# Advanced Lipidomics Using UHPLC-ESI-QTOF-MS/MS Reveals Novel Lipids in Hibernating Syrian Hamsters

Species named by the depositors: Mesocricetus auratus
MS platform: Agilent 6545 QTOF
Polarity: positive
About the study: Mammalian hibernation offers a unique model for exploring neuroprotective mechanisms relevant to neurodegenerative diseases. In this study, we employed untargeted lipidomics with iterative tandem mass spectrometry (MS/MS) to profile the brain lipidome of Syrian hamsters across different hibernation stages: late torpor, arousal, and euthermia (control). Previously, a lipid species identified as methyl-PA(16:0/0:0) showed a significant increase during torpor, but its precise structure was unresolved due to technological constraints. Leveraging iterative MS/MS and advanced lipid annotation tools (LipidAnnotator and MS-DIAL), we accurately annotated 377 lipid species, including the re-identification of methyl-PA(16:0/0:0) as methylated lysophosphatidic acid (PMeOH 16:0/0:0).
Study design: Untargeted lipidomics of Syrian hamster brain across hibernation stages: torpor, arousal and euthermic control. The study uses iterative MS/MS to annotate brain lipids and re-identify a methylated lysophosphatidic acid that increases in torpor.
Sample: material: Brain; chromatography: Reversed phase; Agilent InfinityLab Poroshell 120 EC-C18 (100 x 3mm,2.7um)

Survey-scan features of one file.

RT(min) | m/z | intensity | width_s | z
2.74 | 472.374 | 2.6e3 | 7 | 1
2.79 | 522.356 | 6.8e4 | 4 | 1
2.79 | 580.408 | 4.1e3 | 4 | 1
2.79 | 544.337 | 4.7e3 | 4 | 1
2.80 | 636.423 | 4.1e3 | 10 | 1
2.81 | 582.340 | 1.4e4 | 4 | 1
2.81 | 596.356 | 1.3e4 | 3 | 1
2.81 | 604.322 | 3.0e3 | 4 | 1
2.81 | 618.337 | 2.7e3 | 3 | 1
2.82 | 622.407 | 2.5e3 | 13 | -
2.84 | 638.436 | 2.3e3 | 4 | 1
2.85 | 610.335 | 5.1e3 | 4 | 1
2.85 | 646.408 | 3.7e3 | 4 | -
2.86 | 343.296 | 2.9e4 | 5 | 1
2.88 | 480.309 | 1.8e4 | 4 | 1
2.88 | 502.290 | 3.8e3 | 3 | 1
2.91 | 526.314 | 7.3e3 | 4 | 1
2.91 | 548.296 | 2.3e3 | 4 | 1
2.96 | 491.384 | 9.8e3 | 5 | 1
2.97 | 300.289 | 4.6e3 | 4 | 1
2.99 | 433.331 | 6.0e3 | 6 | -
2.99 | 455.313 | 7.4e3 | 6 | 1
2.99 | 457.317 | 2.6e3 | 5 | -
3.00 | 316.321 | 3.5e4 | 4 | 1
3.01 | 493.386 | 1.7e4 | 4 | 1
3.01 | 435.333 | 8.6e3 | 4 | 1
3.01 | 660.423 | 4.3e3 | 3 | 1
3.01 | 461.360 | 3.1e3 | 4 | 1
3.03 | 417.336 | 3.4e3 | 4 | 1
3.03 | 475.389 | 3.5e3 | 5 | 1
3.05 | 694.465 | 3.3e3 | 4 | 1
3.06 | 467.384 | 4.5e3 | 4 | -
3.06 | 595.202 | 2.7e3 | 3 | 1
3.07 | 370.332 | 3.8e4 | 3 | 1
3.07 | 371.101 | 8.1e3 | 3 | 1
3.07 | 554.175 | 6.7e3 | 3 | -
3.07 | 555.177 | 4.1e3 | 3 | 1
3.08 | 650.439 | 4.8e3 | 16 | -
3.08 | 438.298 | 2.7e3 | 4 | 1
3.09 | 676.381 | 2.7e3 | 5 | 1
3.12 | 923.012 | 2.4e3 | 471 | -
3.16 | 326.305 | 4.0e3 | 6 | 1
3.19 | 300.289 | 5.7e3 | 3 | 1
3.21 | 511.351 | 7.8e3 | 4 | 1
3.21 | 435.287 | 6.8e3 | 3 | 1
3.24 | 416.348 | 3.1e3 | 4 | -
3.26 | 417.337 | 3.7e3 | 4 | 1
3.28 | 524.371 | 6.3e3 | 4 | -
3.28 | 428.374 | 4.5e3 | 4 | 1
3.28 | 430.389 | 2.8e3 | 8 | -
3.33 | 491.384 | 1.8e4 | 3 | 1
3.33 | 415.321 | 8.2e3 | 3 | 1
3.34 | 455.313 | 4.8e3 | 4 | 1
3.34 | 412.389 | 2.6e3 | 6 | 1
3.34 | 397.310 | 2.5e3 | 4 | -
3.35 | 525.368 | 2.6e3 | 3 | 1
3.37 | 326.305 | 7.1e3 | 5 | 1
3.37 | 384.358 | 3.3e3 | 5 | -
3.37 | 482.324 | 2.4e3 | 4 | 1
3.38 | 357.312 | 9.5e4 | 4 | 1
3.38 | 474.390 | 3.0e3 | 4 | -
3.38 | 608.392 | 6.8e3 | 4 | 1
3.39 | 397.353 | 2.5e3 | 5 | 1
3.39 | 550.387 | 2.4e3 | 4 | 1
3.40 | 622.408 | 6.4e3 | 5 | 1
3.41 | 353.266 | 2.4e3 | 2 | 1
3.44 | 316.321 | 2.0e4 | 4 | 1
3.44 | 566.345 | 4.8e3 | 4 | 1
3.44 | 548.335 | 2.9e3 | 4 | 1
3.45 | 606.387 | 2.5e3 | 5 | 1
3.46 | 468.387 | 2.6e3 | 12 | 1
3.46 | 104.107 | 2.5e3 | 6 | -
3.46 | 524.372 | 8.0e4 | 3 | 1
3.46 | 546.353 | 6.5e3 | 3 | 1
3.46 | 582.424 | 4.7e3 | 3 | 1
3.49 | 508.340 | 1.8e4 | 4 | 1
3.49 | 490.373 | 2.4e3 | 4 | -
3.49 | 580.360 | 5.3e3 | 4 | 1
3.49 | 530.321 | 2.9e3 | 4 | 1
3.49 | 495.329 | 2.5e3 | 4 | 1
3.54 | 383.327 | 3.1e3 | 5 | -
3.55 | 482.324 | 3.9e4 | 3 | 1
3.55 | 331.284 | 1.0e4 | 3 | 1
3.55 | 353.266 | 9.0e3 | 5 | 1
3.55 | 313.274 | 3.5e3 | 3 | 1
3.55 | 504.306 | 6.7e3 | 4 | 1
3.55 | 526.288 | 3.1e3 | 4 | 1
3.55 | 348.311 | 2.7e3 | 3 | 1
3.56 | 727.601 | 3.7e3 | 5 | 1
3.57 | 550.386 | 3.7e3 | 4 | 1
3.59 | 482.404 | 2.9e3 | 29 | 1
3.64 | 674.439 | 2.5e3 | 3 | 1
3.64 | 470.399 | 4.8e3 | 7 | 1
3.65 | 508.339 | 5.4e3 | 4 | 1
3.68 | 491.384 | 1.4e4 | 4 | 1
3.69 | 450.357 | 5.7e3 | 4 | 1
3.69 | 455.313 | 3.0e3 | 4 | -
3.69 | 523.410 | 2.3e3 | 4 | 1
3.73 | 444.380 | 1.8e5 | 3 | 1
3.73 | 228.196 | 1.4e4 | 3 | 1
